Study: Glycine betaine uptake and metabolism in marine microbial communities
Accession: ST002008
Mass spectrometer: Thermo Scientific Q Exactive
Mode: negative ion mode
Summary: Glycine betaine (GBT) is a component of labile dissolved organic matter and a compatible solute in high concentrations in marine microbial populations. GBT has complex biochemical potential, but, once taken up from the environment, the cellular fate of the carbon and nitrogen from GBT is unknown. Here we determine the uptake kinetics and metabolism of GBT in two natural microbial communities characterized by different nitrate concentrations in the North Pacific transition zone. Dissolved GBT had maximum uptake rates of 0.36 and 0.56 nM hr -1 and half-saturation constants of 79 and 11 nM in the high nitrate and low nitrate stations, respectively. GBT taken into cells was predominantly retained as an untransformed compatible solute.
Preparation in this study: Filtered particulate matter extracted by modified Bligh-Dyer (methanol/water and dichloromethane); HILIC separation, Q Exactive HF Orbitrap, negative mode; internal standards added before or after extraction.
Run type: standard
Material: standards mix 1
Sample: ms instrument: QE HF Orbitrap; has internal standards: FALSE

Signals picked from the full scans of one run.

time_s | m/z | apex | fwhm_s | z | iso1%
403 | 239.140 | 1.5e5 | 23 | - | -
403 | 214.080 | 1.2e5 | 18 | - | -
404 | 76.969 | 1.3e5 | 9 | - | -
405 | 60.967 | 2.4e5 | 6 | - | -
406 | 61.006 | 1.8e5 | 8 | - | -
406 | 60.974 | 1.5e5 | 15 | - | -
407 | 129.055 | 1.1e5 | 4 | - | -
407 | 88.003 | 1.1e5 | 9 | - | -
408 | 264.109 | 1.3e5 | 25 | - | -
408 | 134.046 | 1.3e5 | 9 | - | -
409 | 109.040 | 5.5e5 | 5 | - | -
409 | 60.957 | 2.8e5 | 13 | - | -
409 | 227.202 | 1.7e5 | 13 | - | -
409 | 281.249 | 9.7e4 | 13 | - | -
411 | 61.002 | 6.4e5 | 4 | - | -
411 | 237.124 | 4.6e5 | 165 | - | -
411 | 147.044 | 1.3e5 | 15 | - | -
412 | 61.027 | 2.6e5 | 7 | - | -
414 | 115.003 | 1.0e5 | 13 | - | -
415 | 165.074 | 2.9e5 | 22 | - | -
416 | 60.978 | 3.4e5 | 42 | - | -
417 | 114.935 | 6.4e5 | 31 | - | -
417 | 111.055 | 2.6e5 | 23 | - | -
417 | 148.051 | 2.2e5 | 30 | - | -
417 | 133.051 | 1.6e5 | 27 | - | -
417 | 96.008 | 1.4e5 | 10 | - | -
417 | 140.965 | 1.2e5 | 15 | - | -
417 | 61.036 | 2.6e5 | 51 | - | -
418 | 154.087 | 1.4e5 | 37 | - | -
418 | 94.992 | 8.7e4 | 15 | - | -
419 | 61.027 | 3.3e5 | 15 | - | -
419 | 68.013 | 2.0e5 | 13 | - | -
419 | 107.043 | 2.0e5 | 15 | - | -
419 | 228.035 | 1.9e5 | 11 | - | -
419 | 187.097 | 1.1e5 | 12 | - | -
421 | 81.045 | 2.1e5 | 36 | - | -
421 | 95.024 | 1.2e5 | 19 | - | -
422 | 73.028 | 5.5e5 | 30 | - | -
422 | 278.125 | 1.1e5 | 6 | - | -
423 | 214.081 | 1.4e5 | 30 | - | -
